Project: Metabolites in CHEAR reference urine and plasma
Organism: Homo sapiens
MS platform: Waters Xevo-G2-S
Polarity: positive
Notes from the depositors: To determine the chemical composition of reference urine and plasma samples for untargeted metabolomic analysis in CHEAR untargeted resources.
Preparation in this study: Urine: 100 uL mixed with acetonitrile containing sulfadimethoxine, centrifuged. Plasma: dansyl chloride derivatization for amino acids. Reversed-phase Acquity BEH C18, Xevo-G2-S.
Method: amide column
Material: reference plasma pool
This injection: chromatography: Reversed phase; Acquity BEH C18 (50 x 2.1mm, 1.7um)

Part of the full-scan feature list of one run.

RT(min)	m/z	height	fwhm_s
0.19	712.093	2.9e3	13
0.22	471.099	2.9e3	8
0.22	634.448	2.8e3	8
0.22	546.401	2.5e3	11
0.24	768.154	2.1e3	11
0.29	359.978	2.5e3	11
0.31	678.480	1.9e3	24
0.33	711.059	2.2e3	12
0.35	305.153	2.0e3	5
0.35	712.100	1.8e3	10
0.36	711.127	2.6e3	11
0.38	360.980	9.4e3	10
0.38	655.037	3.9e3	6
0.38	546.406	2.2e3	11
0.38	471.122	2.0e3	7
0.38	349.180	1.9e3	16
0.40	769.183	2.5e3	17
0.42	769.145	3.1e3	6
0.42	655.011	1.8e3	7
0.43	416.042	2.5e3	10
0.47	349.186	2.5e3	7
0.48	736.544	7.1e4	4
0.48	663.457	2.1e4	6
0.48	680.493	4.1e3	4
0.48	798.590	3.4e3	5
0.50	391.284	1.5e4	6
0.50	464.374	9.6e3	4
0.50	737.514	5.9e3	6
0.50	803.545	3.2e3	5
0.50	520.438	2.6e3	5
0.52	74.097	2.3e3	6
0.52	700.527	1.8e3	5
0.53	698.520	2.1e4	4
0.55	586.277	7.9e3	3
0.57	449.349	1.4e5	4
0.57	376.259	4.6e4	4
0.57	505.411	3.4e4	5
0.57	393.285	1.6e4	4
0.57	299.140	1.1e4	4
0.57	768.536	4.2e3	4
0.62	296.258	1.7e4	5
0.62	295.229	3.8e3	5
0.66	130.159	2.2e5	3
0.66	104.107	3.0e4	3
0.66	144.982	2.3e4	6
0.66	358.980	2.1e4	4
0.66	415.041	2.1e4	8
0.66	524.354	1.7e4	8
0.66	360.981	1.2e4	7
0.66	146.981	9.8e3	6
0.66	813.134	8.1e3	5
0.66	711.101	5.6e3	9
0.66	811.138	5.6e3	9
0.66	757.039	4.8e3	5
0.66	699.008	4.8e3	4
0.66	409.182	4.5e3	25
0.66	100.112	2.7e3	6
0.66	655.381	2.4e3	3
0.66	362.974	2.2e3	7
0.66	473.096	1.7e3	10
0.67	102.128	1.4e4	4
0.67	713.091	4.5e3	9
0.67	365.149	4.0e3	6
0.67	554.456	3.0e3	7
0.67	471.100	2.4e3	12
0.67	360.963	1.8e3	11
0.67	497.235	1.8e3	8
0.69	305.157	5.5e3	5
0.69	371.225	5.2e3	9
0.71	344.228	6.7e4	6
0.71	388.254	6.3e4	5
0.71	283.175	4.1e4	5
0.71	239.149	3.3e4	4
0.71	300.202	2.2e4	4
0.71	415.046	8.5e3	11
0.71	391.288	6.4e3	4
0.71	195.123	6.4e3	4
0.71	142.124	5.8e3	5
0.71	172.116	3.5e3	7
0.71	261.131	3.2e3	5
0.71	490.283	2.9e3	3
0.71	349.182	2.7e3	12
0.71	409.174	2.4e3	8
0.71	128.107	2.4e3	3
0.71	769.171	2.0e3	9
0.71	393.210	2.0e3	16
0.71	158.153	1.8e3	3
0.71	446.282	1.7e3	5
0.71	349.197	1.7e3	11
0.72	432.281	5.6e4	6
0.72	100.076	4.6e4	4
0.72	476.305	3.1e4	5
0.72	520.333	1.2e4	4
0.72	402.229	3.4e3	9
0.72	767.174	3.1e3	11
0.72	713.118	2.4e3	5
0.72	372.226	2.3e3	7
0.72	409.192	2.2e3	9
0.72	655.042	2.1e3	8
0.72	389.238	1.9e3	5
0.74	711.094	4.2e3	7
0.74	464.375	2.5e3	8
0.74	498.428	2.1e3	10
0.74	400.345	1.7e3	3
0.76	546.400	6.4e3	20
0.76	242.284	4.7e3	5
0.76	458.344	1.9e3	12
0.76	634.419	1.9e3	14
0.78	335.200	1.1e4	13
0.78	590.424	8.1e3	11
0.78	722.507	3.6e3	8
0.78	279.092	3.1e3	42
0.78	425.306	2.7e3	10
0.78	678.507	1.8e3	7
0.79	499.396	4.8e3	43
0.79	181.072	3.1e3	9
0.79	722.523	2.5e3	17
0.79	425.298	1.8e3	16
0.81	634.483	2.6e3	27
0.83	502.371	2.9e3	14
0.83	321.182	2.4e3	11
0.83	353.122	2.3e3	22
0.84	591.431	2.3e3	21
0.84	590.449	2.2e3	8
0.88	678.478	5.4e3	26
0.88	723.501	1.8e3	16
0.89	766.538	1.8e3	15
0.91	242.282	2.0e3	8
0.91	546.375	1.9e3	8
0.93	388.249	2.9e3	9
0.93	722.493	2.5e3	23
0.94	635.458	2.5e3	27
0.97	590.431	6.7e3	13
0.98	679.483	2.4e3	21
0.98	335.182	1.6e3	11
1.00	139.988	2.2e3	30
1.02	335.204	4.3e3	8
1.03	634.455	5.9e3	22
1.05	359.987	1.9e3	6
1.08	712.099	3.9e3	24
1.08	769.120	2.5e3	7
1.08	713.134	2.3e3	8
1.10	825.222	2.6e3	9
1.10	767.119	2.0e3	17
1.12	655.030	7.7e3	8
1.12	711.128	3.6e3	7
1.14	711.064	4.6e3	8
1.14	590.426	4.0e3	23
1.14	714.093	3.4e3	13
1.14	715.094	3.2e3	9
1.15	335.199	5.8e3	18
1.15	755.075	3.1e3	8
1.15	655.065	2.6e3	10
1.15	362.974	2.0e3	12
1.15	701.007	2.0e3	3
1.17	657.028	6.9e3	12
1.17	146.982	2.7e3	6
1.17	362.980	1.8e3	18
1.22	755.056	1.7e3	10
1.28	419.039	1.9e3	14
1.29	242.282	3.3e3	9
1.29	770.167	2.0e3	8
1.29	711.050	1.9e3	7
1.31	657.040	5.0e3	8
1.31	714.085	2.5e3	4
1.33	657.018	4.0e3	8
1.34	825.210	2.0e3	9
1.34	769.197	1.9e3	28
1.38	426.357	1.6e3	6
1.43	722.515	2.9e3	13
1.44	823.221	2.2e3	35
1.48	473.110	2.8e3	4
1.50	768.159	3.2e3	16
1.50	546.402	2.9e3	11
1.50	362.977	2.5e3	14
1.50	656.049	2.1e3	16
1.50	471.129	1.8e3	8
1.51	144.982	8.6e3	33
1.51	769.155	7.7e3	40
1.51	715.095	3.8e3	18
1.51	654.995	2.0e3	17
1.51	759.059	1.9e3	11
1.53	415.042	3.2e4	52
1.53	657.029	9.0e3	13
1.53	711.056	3.7e3	13
1.53	146.980	3.7e3	20
1.53	524.352	3.2e3	6
1.53	813.142	3.1e3	12
1.53	361.974	2.8e3	18
1.53	103.956	1.7e3	34
1.53	770.178	1.7e3	9
1.55	358.980	3.9e4	54
1.55	655.033	1.1e4	20
1.55	711.132	4.7e3	9
1.55	700.997	2.9e3	11
1.56	711.095	1.7e4	40
1.56	767.155	1.0e4	9
1.56	757.070	5.9e3	13
1.56	471.107	5.4e3	39
1.56	755.065	4.6e3	11
